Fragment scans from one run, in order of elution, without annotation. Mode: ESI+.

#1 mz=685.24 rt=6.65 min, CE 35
Vs over 50%	342.05
S 15 to 50%	482.25; 522.78

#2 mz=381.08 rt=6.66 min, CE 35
Vs over 50%	201.09; 219.05; 313.02
S 15 to 50%	311.94
M 4 to 15%	200.45; 363.34

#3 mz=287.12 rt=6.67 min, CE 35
Vs over 50%	186.18
S 15 to 50%	197.19
M 4 to 15%	168.14; 169.26; 241.16; 269.19
W up to 4%	223.19

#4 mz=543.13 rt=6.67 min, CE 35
Vs over 50%	363.08; 381.08

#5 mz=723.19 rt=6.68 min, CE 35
Vs over 50%	381.19; 705.33
S 15 to 50%	261.41; 500.67; 623.90

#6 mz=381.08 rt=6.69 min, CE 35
Vs over 50%	201.12; 219.12; 313.02
S 15 to 50%	311.95
M 4 to 15%	363.14

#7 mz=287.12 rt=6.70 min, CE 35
Vs over 50%	186.16
S 15 to 50%	197.16
M 4 to 15%	168.12; 169.17; 241.11; 269.06
W up to 4%	223.24

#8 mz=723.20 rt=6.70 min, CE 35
Vs over 50%	543.00
S 15 to 50%	379.37; 440.99; 510.85; 554.65
M 4 to 15%	362.86; 381.48; 561.29; 705.15

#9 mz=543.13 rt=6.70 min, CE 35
Vs over 50%	381.18
S 15 to 50%	363.03

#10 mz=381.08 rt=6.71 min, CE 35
Vs over 50%	201.02; 219.06; 311.98; 313.07
W up to 4%	363.08

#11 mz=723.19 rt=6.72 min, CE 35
Vs over 50%	380.89; 440.92; 542.95
S 15 to 50%	261.40; 470.73; 680.34; 704.04
M 4 to 15%	592.38

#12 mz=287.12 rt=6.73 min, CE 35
Vs over 50%	186.13
S 15 to 50%	168.11; 197.18
M 4 to 15%	169.20; 241.13; 269.08
W up to 4%	223.17

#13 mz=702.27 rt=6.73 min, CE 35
Vs over 50%	380.28
S 15 to 50%	409.14; 684.17; 685.47

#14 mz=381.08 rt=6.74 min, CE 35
Vs over 50%	201.08; 219.06; 312.99
S 15 to 50%	311.96
M 4 to 15%	363.22
W up to 4%	241.00; 261.04

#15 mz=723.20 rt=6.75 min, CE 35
Vs over 50%	440.81; 542.90
S 15 to 50%	320.74; 380.39; 423.00; 705.50
M 4 to 15%	262.91; 567.82; 590.48; 617.48

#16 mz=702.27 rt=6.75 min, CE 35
Vs over 50%	684.28
S 15 to 50%	195.06; 227.30; 599.38

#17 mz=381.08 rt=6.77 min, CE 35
Vs over 50%	201.11; 219.15; 313.06
S 15 to 50%	312.20
M 4 to 15%	363.19

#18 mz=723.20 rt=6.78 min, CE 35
Vs over 50%	440.85
S 15 to 50%	380.65; 629.11; 680.39
M 4 to 15%	501.05; 666.03

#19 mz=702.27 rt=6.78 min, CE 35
Vs over 50%	528.16; 540.57
S 15 to 50%	570.05
M 4 to 15%	395.28; 642.15

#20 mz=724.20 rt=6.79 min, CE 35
Vs over 50%	562.30; 692.18
S 15 to 50%	233.77; 621.44; 706.04
M 4 to 15%	543.73

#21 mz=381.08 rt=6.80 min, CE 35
Vs over 50%	219.10; 313.04
S 15 to 50%	201.10; 312.06
W up to 4%	311.02

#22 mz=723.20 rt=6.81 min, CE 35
Vs over 50%	381.18; 393.28; 440.96; 680.43; 704.95
S 15 to 50%	426.37; 560.87; 600.86; 705.85

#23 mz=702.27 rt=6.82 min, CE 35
Vs over 50%	579.95
S 15 to 50%	346.24; 465.98; 510.18; 547.67
M 4 to 15%	685.43

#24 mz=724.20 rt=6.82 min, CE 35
Vs over 50%	219.05; 348.26
S 15 to 50%	265.12

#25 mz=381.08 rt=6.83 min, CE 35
Vs over 50%	201.00; 312.17; 313.01
S 15 to 50%	219.09
M 4 to 15%	348.96
W up to 4%	224.56

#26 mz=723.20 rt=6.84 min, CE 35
Vs over 50%	219.30; 454.46; 482.91; 704.75
S 15 to 50%	279.10; 381.09; 434.71; 461.13; 555.24; 666.35

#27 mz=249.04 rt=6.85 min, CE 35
Vs over 50%	173.15; 231.17
S 15 to 50%	114.60; 115.26; 120.15; 172.49; 174.94; 212.10; 230.11; 232.03

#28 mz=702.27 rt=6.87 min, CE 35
Vs over 50%	580.05
S 15 to 50%	562.05
W up to 4%	438.32; 570.18; 684.34

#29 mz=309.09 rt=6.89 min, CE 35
Vs over 50%	179.12; 180.17
S 15 to 50%	162.10; 163.15; 234.06
M 4 to 15%	144.09; 233.12; 291.12
W up to 4%	145.10; 292.19

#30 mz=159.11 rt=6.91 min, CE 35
Vs over 50%	141.21
S 15 to 50%	102.39; 127.12; 131.27; 140.60
M 4 to 15%	85.19; 89.39; 99.45; 103.18; 117.33

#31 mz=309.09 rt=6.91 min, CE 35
Vs over 50%	179.07; 180.09
S 15 to 50%	162.09; 163.09; 234.07
M 4 to 15%	233.07; 291.05
W up to 4%	144.10; 145.11; 292.04

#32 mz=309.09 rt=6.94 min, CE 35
Vs over 50%	179.10; 180.10
S 15 to 50%	162.13; 163.20; 234.10
M 4 to 15%	233.07; 291.13
W up to 4%	144.11; 145.11; 292.05

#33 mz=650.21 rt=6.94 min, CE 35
Vs over 50%	488.28; 632.15
S 15 to 50%	422.35; 479.20; 485.31; 504.39; 513.21; 530.91; 613.25; 633.08

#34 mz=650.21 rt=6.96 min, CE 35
Vs over 50%	530.97; 613.00; 632.01
S 15 to 50%	380.34; 383.32; 422.03; 483.87; 488.38; 515.05; 575.21

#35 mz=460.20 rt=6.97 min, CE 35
Vs over 50%	280.08; 297.91
S 15 to 50%	279.18; 288.86; 324.12; 324.91; 328.22; 416.24; 442.05
M 4 to 15%	163.21

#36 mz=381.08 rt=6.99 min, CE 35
Vs over 50%	313.08
S 15 to 50%	201.11; 219.13; 293.14; 312.04
W up to 4%	251.16

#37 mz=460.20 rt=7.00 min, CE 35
Vs over 50%	279.96; 297.88
S 15 to 50%	258.85; 288.88; 297.23; 324.84; 416.11; 442.20
M 4 to 15%	328.26; 342.82

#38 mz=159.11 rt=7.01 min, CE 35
Vs over 50%	141.14
M 4 to 15%	116.25; 127.18
W up to 4%	97.09; 99.29; 102.18; 117.25; 131.24; 136.17

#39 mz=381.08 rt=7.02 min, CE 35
Vs over 50%	313.07
S 15 to 50%	201.05; 219.16; 293.15; 311.98
W up to 4%	216.88; 249.08; 250.16

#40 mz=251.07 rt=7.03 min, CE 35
Vs over 50%	122.13
S 15 to 50%	234.12
M 4 to 15%	130.12; 233.09
W up to 4%	188.19

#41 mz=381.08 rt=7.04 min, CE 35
Vs over 50%	312.99
S 15 to 50%	201.05; 219.03; 293.17; 311.96
M 4 to 15%	251.15; 334.65; 350.09
W up to 4%	290.99; 363.13

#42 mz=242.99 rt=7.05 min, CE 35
Vs over 50%	197.11; 225.13
S 15 to 50%	220.28
M 4 to 15%	84.38; 140.18; 168.09; 177.15; 178.19; 185.97; 224.07

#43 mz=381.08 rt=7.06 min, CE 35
Vs over 50%	313.04
S 15 to 50%	201.14; 218.97; 293.08; 311.96
M 4 to 15%	278.67; 300.27; 363.22
W up to 4%	306.13; 371.70

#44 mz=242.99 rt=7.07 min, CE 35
Vs over 50%	197.18; 224.95
M 4 to 15%	109.38; 153.51; 168.30; 177.03; 178.21; 186.21; 201.02; 207.02

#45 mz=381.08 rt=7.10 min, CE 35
Vs over 50%	293.13; 311.98; 313.07
S 15 to 50%	201.11; 218.93
M 4 to 15%	179.20; 304.97
W up to 4%	163.05; 219.53; 318.85

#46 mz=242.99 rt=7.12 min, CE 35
Vs over 50%	197.09; 225.11
M 4 to 15%	186.09; 224.40
W up to 4%	169.24; 172.52; 177.23; 201.29; 215.05; 226.08

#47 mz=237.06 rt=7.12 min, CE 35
Vs over 50%	86.30; 87.30
M 4 to 15%	118.23; 119.28; 166.29; 186.87; 205.00
W up to 4%	120.22; 204.34; 219.26

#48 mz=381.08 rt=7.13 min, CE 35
Vs over 50%	313.04
S 15 to 50%	201.12; 219.03; 311.99
M 4 to 15%	293.15
W up to 4%	179.17

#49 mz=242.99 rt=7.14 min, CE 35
Vs over 50%	197.15; 225.04
M 4 to 15%	109.28; 168.12; 186.22
W up to 4%	137.23; 140.33; 153.29; 214.22

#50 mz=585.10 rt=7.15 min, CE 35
Vs over 50%	456.17
S 15 to 50%	404.96; 422.96; 566.85
M 4 to 15%	303.01; 320.74; 342.93; 362.89; 493.10; 510.06

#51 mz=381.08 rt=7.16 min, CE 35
Vs over 50%	313.02
S 15 to 50%	201.05; 219.13; 311.91
M 4 to 15%	293.00
W up to 4%	202.01; 320.82; 363.03

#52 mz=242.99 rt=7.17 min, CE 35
Vs over 50%	197.09; 225.06
M 4 to 15%	168.20; 186.05; 215.21; 220.14
W up to 4%	129.26; 140.23; 176.98; 214.34

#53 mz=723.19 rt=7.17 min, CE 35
Vs over 50%	663.41; 713.86
S 15 to 50%	247.08; 398.72; 588.97; 649.31; 661.21; 704.33
M 4 to 15%	560.87; 594.28

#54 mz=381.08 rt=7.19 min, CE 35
Vs over 50%	311.96; 312.95
S 15 to 50%	201.07; 219.08
M 4 to 15%	362.95
W up to 4%	162.19; 179.04; 233.35; 251.31; 305.39

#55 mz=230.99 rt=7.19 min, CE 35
Vs over 50%	213.06
S 15 to 50%	184.18; 185.16; 196.10; 203.00; 214.18
M 4 to 15%	107.47; 130.41; 156.28; 198.30

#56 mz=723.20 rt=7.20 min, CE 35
Vs over 50%	441.13; 665.95
S 15 to 50%	560.83; 624.56; 625.22; 627.25; 687.10
M 4 to 15%	542.60

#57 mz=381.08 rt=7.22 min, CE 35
Vs over 50%	312.90
S 15 to 50%	201.12; 219.04; 311.88
M 4 to 15%	277.26
W up to 4%	162.06; 350.14; 362.94

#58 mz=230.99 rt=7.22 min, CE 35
Vs over 50%	195.19; 213.19; 221.65
S 15 to 50%	155.47; 199.13; 214.19
M 4 to 15%	106.03; 139.34; 188.44; 189.31

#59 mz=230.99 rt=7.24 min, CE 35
Vs over 50%	202.95; 213.16
S 15 to 50%	115.52; 182.19; 184.43; 194.99; 196.28; 201.98; 212.28; 214.24

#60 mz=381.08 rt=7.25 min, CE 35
Vs over 50%	313.02
S 15 to 50%	201.07; 219.09; 311.94
M 4 to 15%	362.95

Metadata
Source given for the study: Spinacia oleracea
Instrument: LTQ-FT (Thermo Fisher Scientific)
This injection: cultivar: Kurohaminstarland; organism: Spinacia oleracea; tissue: leaf
Dataset: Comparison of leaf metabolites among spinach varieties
